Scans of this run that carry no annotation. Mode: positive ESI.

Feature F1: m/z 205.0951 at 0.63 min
mz_array = [115.0557,117.0595,118.0663,128.9486,136.9995,139.0569,142.0640,144.0770,145.0155,146.0598,146.9590,147.0620,148.0536,155.0597,159.0466,159.0932,161.0617,163.9387,186.0780,187.1008,188.0696,189.0760]
intensity_array = [0.12,0.09,0.17,0.03,0.03,0.07,0.03,0.05,0.03,0.28,0.04,0.12,0.04,0.03,0.04,0.12,0.04,0.07,0.04,0.04,1.00,0.05]

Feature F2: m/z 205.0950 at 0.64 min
mz_array = [114.9853,115.0526,117.0634,118.0628,126.0439,130.0685,131.0759,132.0824,143.0712,144.0542,144.0792,146.0604,147.0675,159.0918,161.0661,170.0614,181.0393,181.9451,182.0488,187.0208,188.0695,189.0717]
intensity_array = [0.04,0.09,0.04,0.13,0.05,0.05,0.04,0.04,0.11,0.04,0.11,0.35,0.05,0.17,0.12,0.08,0.09,0.05,0.05,0.04,1.00,0.07]

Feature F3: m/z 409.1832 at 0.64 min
mz_array = [87.0425,349.1838,350.1888,407.1872,409.1829]
intensity_array = [0.01,0.09,0.02,0.66,1.00]

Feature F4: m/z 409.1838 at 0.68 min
mz_array = [349.1841,407.1879,409.1837]
intensity_array = [0.05,0.76,1.00]

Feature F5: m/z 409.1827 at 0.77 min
mz_array = [349.1821,407.1885,409.1834]
intensity_array = [0.06,1.00,0.54]

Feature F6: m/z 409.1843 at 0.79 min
mz_array = [339.2189,349.1845,350.1905,407.1893,409.1846]
intensity_array = [0.02,0.15,0.05,1.00,0.60]

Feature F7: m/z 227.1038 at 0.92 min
mz_array = [90.9527,117.9774,119.9535,136.9465,137.0130,144.9658,149.0964,152.0560,161.0077,161.0644,163.0272,163.9398,163.9626,172.0356,181.9511,183.0777,186.9574,192.9948,209.1116,212.9169,225.0653,227.1024]
intensity_array = [0.09,0.08,0.10,0.09,0.09,0.13,0.08,0.22,0.09,0.22,0.09,0.17,0.12,0.10,0.19,0.12,0.09,0.09,0.10,0.08,0.14,1.00]

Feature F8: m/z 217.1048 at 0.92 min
mz_array = [102.0616,107.0496,111.0433,129.0682,144.0797,151.9283,162.9744,173.0776,174.9723,175.9742,189.0589,189.1201,198.1517,217.1039]
intensity_array = [0.07,0.06,0.16,0.07,0.19,0.07,0.05,0.13,0.05,0.08,0.05,0.10,0.05,1.00]

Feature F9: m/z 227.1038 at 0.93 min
mz_array = [100.9903,106.0263,113.0345,117.9803,124.0483,131.0856,131.9770,141.9623,152.0563,153.0517,159.9696,161.0675,179.9566,181.9507,183.0798,191.1004,204.9681,204.9991,205.0930,207.0520,209.1222,227.1037]
intensity_array = [0.02,0.03,0.04,0.03,0.03,0.03,0.03,0.05,0.19,0.04,0.03,0.03,0.05,0.13,0.05,0.05,0.03,0.03,0.05,0.08,0.03,1.00]

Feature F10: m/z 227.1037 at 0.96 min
mz_array = [100.9890,105.9354,107.0852,118.9429,135.0330,136.9531,143.9288,152.0544,153.0575,156.9395,161.0666,163.9426,181.9496,183.0754,203.9840,204.9640,205.0871,207.0541,209.0540,216.9651,225.0681,227.1043]
intensity_array = [0.03,0.03,0.04,0.04,0.05,0.03,0.04,0.11,0.04,0.04,0.04,0.06,0.13,0.15,0.03,0.06,0.06,0.15,0.04,0.04,0.04,1.00]

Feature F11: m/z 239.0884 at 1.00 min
mz_array = [89.0583,107.9809,133.0833,167.9167,171.9202,173.0360,184.9911,188.9960,196.9493,196.9954,211.1431,215.9086,233.9304,239.0889]
intensity_array = [0.21,0.11,0.09,0.10,0.12,0.11,0.11,0.08,0.12,0.07,0.15,0.10,0.06,1.00]

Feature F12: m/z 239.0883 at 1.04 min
mz_array = [89.0619,123.1134,152.9693,179.9220,180.0763,181.0772,215.9211,216.9322,239.0877]
intensity_array = [0.10,0.07,0.06,0.07,0.08,0.07,0.06,0.04,1.00]

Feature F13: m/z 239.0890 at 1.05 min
mz_array = [89.0614,96.9392,98.0934,111.9461,159.0633,163.0868,167.0717,176.1020,188.9683,200.1456,203.1757,203.9344,213.9179,215.0136,215.9310,216.9337,220.8696,221.9503,239.0880]
intensity_array = [0.22,0.15,0.09,0.07,0.06,0.13,0.08,0.11,0.08,0.07,0.07,0.16,0.10,0.10,0.10,0.06,0.12,0.11,1.00]

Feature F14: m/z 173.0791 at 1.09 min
mz_array = [86.9762,127.0057,127.0766,132.0011,140.9461,145.9802,146.0580,150.0151,154.9671,156.9581,157.0848,162.0130,173.0775]
intensity_array = [0.06,0.11,0.05,0.03,0.06,0.04,0.19,0.30,0.09,0.07,0.07,0.08,1.00]

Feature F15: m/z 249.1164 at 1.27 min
mz_array = [100.0258,101.9940,121.9691,126.0411,139.0475,145.0148,149.9599,158.0123,201.9027,207.0531,212.8823,222.0279,227.1041,233.0565,234.9493,238.8911,244.0755,249.1174]
intensity_array = [0.12,0.11,0.08,0.12,0.10,0.07,0.10,0.10,0.15,0.08,0.10,0.17,0.17,0.11,0.08,0.08,0.13,1.00]

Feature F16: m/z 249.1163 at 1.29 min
mz_array = [89.0551,126.0446,151.0242,161.0592,163.0308,174.0710,181.0396,205.1036,206.9847,207.0508,207.1867,207.9703,215.1581,222.0200,227.0698,227.1087,231.1555,233.0637,249.1200]
intensity_array = [0.02,0.06,0.04,0.05,0.11,0.07,0.06,0.10,0.06,0.08,0.04,0.07,0.03,0.05,0.10,0.11,0.03,0.05,1.00]

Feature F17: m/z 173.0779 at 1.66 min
mz_array = [84.9579,115.0797,116.0023,120.9753,121.0667,130.9645,131.9733,132.0053,134.0180,136.0728,149.9411,150.0137,155.9680,159.0791,162.0042,173.0766]
intensity_array = [0.10,0.14,0.09,0.08,0.07,0.07,0.10,0.11,0.11,0.15,0.15,0.27,0.07,0.04,0.08,1.00]

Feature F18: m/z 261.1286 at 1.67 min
mz_array = [163.9866,167.9856,187.9754,188.0091,213.9999,215.1168,221.8745,237.9740,238.0040,238.9928,255.9994,257.0097,259.1057,261.1320]
intensity_array = [0.05,0.08,0.10,0.09,0.06,0.08,0.10,0.06,0.17,0.09,0.07,0.14,0.13,1.00]

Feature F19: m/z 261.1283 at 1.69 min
mz_array = [113.0591,138.9789,148.9706,152.9652,166.9770,193.8436,201.0408,202.9948,209.9898,217.0665,222.1064,232.9909,233.0724,234.9543,236.9533,248.1229,256.0074,261.1284]
intensity_array = [0.12,0.06,0.14,0.17,0.10,0.06,0.11,0.09,0.15,0.15,0.13,0.07,0.11,0.12,0.11,0.13,0.10,1.00]

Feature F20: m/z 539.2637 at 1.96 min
mz_array = [100.9218,142.0568,178.0302,195.0255,202.9997,243.1157,309.0925,341.2369,370.3504,378.8366,385.8308,422.6993,467.0717,475.1130,481.2619,482.2588,494.3263,495.2038,516.4967,519.4932,537.2850,539.2658]
intensity_array = [0.02,0.02,0.02,0.03,0.02,0.02,0.02,0.02,0.02,0.03,0.02,0.02,0.02,0.02,0.09,0.04,0.02,0.02,0.04,0.02,0.02,1.00]

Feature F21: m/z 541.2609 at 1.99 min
mz_array = [129.0527,151.0505,158.9344,231.0792,258.1498,273.0730,313.2092,319.0475,322.9181,329.8335,347.1390,361.9588,363.1458,373.7883,392.2040,481.2614,482.2654,507.5072,521.0071,539.1932,539.2682,541.2641]
intensity_array = [0.03,0.03,0.04,0.03,0.03,0.03,0.03,0.03,0.03,0.03,0.03,0.03,0.03,0.03,0.03,0.14,0.06,0.02,0.03,0.03,1.00,0.64]

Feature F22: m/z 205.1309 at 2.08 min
mz_array = [135.0736,145.9742,146.0123,159.9707,163.0008,178.1209,179.0160,181.0368,185.9659,188.0667,205.1289]
intensity_array = [0.11,0.08,0.10,0.07,0.07,0.07,0.11,0.11,0.09,0.05,1.00]

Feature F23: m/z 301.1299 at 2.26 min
mz_array = [89.0616,116.9640,132.9580,132.9791,134.9719,138.0326,139.0488,147.0369,160.0466,177.0097,179.0017,182.0583,204.0728,205.0161,205.0868,206.1511,235.0903,248.0297,249.0473,292.0618,293.0689,301.1278]
intensity_array = [0.17,0.16,0.12,0.11,0.20,0.10,0.13,1.00,0.62,0.17,0.39,0.57,0.38,0.32,0.24,0.13,0.23,0.11,0.30,0.11,0.44,0.24]

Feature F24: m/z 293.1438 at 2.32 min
mz_array = [89.0644,113.0583,115.0530,133.0848,139.0481,148.0574,163.0240,181.0372,183.0811,189.0418,192.0981,196.1061,203.1015,225.0684,233.0679,245.9653,249.1196,250.2199,251.0760,271.1281,277.8634,293.1441]
intensity_array = [0.03,0.06,0.03,0.03,0.03,0.03,0.05,0.08,0.07,0.15,0.03,0.03,0.05,0.06,0.07,0.06,0.04,0.03,0.12,0.06,0.03,1.00]

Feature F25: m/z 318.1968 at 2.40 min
mz_array = [80.0545,87.0439,89.0600,90.0632,102.0673,107.0697,111.0745,124.0805,131.0723,133.0854,134.0892,146.0946,155.1003,177.1113,178.1134,221.1362,283.1769]
intensity_array = [0.22,0.05,1.00,0.09,0.26,0.04,0.08,0.31,0.03,0.64,0.06,0.05,0.06,0.23,0.05,0.06,0.03]

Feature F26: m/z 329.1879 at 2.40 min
mz_array = [87.0436,89.0597,90.0658,102.0606,107.0718,133.0857,134.0897,136.0758,144.0776,154.1284,166.0453,166.0909,172.0995,177.1133,188.1009,221.1409,230.1174,239.1465,265.1702,283.1693,287.1532,309.1794]
intensity_array = [0.04,1.00,0.09,0.03,0.06,0.50,0.09,0.04,0.23,0.03,0.03,0.25,0.03,0.26,0.12,0.13,0.03,0.05,0.03,0.08,0.04,0.03]

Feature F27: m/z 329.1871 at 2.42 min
mz_array = [87.0429,89.0595,90.0634,103.0261,126.1155,133.0842,144.0772,166.0895,177.1113,181.0912,210.1131,221.1023,221.1346,244.9808,248.0677,250.1851,283.1776,287.1445,305.1558,318.7103,327.2048,329.1895]
intensity_array = [0.03,1.00,0.09,0.05,0.04,0.26,0.16,0.11,0.22,0.03,0.04,0.03,0.10,0.03,0.03,0.03,0.09,0.05,0.03,0.04,0.10,0.07]

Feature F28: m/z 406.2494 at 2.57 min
mz_array = [80.0548,89.0584,90.0622,100.9911,102.0665,107.0667,124.0825,133.0861,148.0426,155.0993,161.0342,161.1348,168.1142,177.1074,184.1037,190.1136,196.0379,215.0373,229.1037,262.1158,274.1550,404.1559]
intensity_array = [0.32,1.00,0.06,0.07,0.20,0.08,0.26,0.78,0.07,0.16,0.07,0.07,0.10,0.09,0.07,0.07,0.07,0.07,0.06,0.08,0.07,0.09]

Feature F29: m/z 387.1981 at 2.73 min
mz_array = [82.0641,89.0576,105.0737,131.0839,133.0841,137.0988,138.0288,149.0994,156.0316,161.1145,171.1450,177.1129,183.0989,195.0647,209.1171,219.1217,275.1337,292.1574,296.1118,309.0833,385.3413,387.1951]
intensity_array = [0.06,0.06,0.06,0.08,0.06,0.06,0.07,0.07,0.06,0.06,0.07,0.06,0.06,0.08,0.09,0.06,0.06,0.06,0.07,0.10,0.06,1.00]

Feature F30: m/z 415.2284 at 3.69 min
mz_array = [81.0700,91.0542,95.0846,105.0689,107.0853,119.0851,120.0880,133.0641,133.1000,135.0800,147.1169,175.1474,176.1518,193.1581]
intensity_array = [0.03,0.04,0.03,0.04,0.04,1.00,0.09,0.03,0.08,0.10,0.03,0.97,0.13,0.02]

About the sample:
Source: Homo sapiens
Instrument: maXis
Sample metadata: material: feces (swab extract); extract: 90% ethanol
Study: AMG 500 09202016
Tags: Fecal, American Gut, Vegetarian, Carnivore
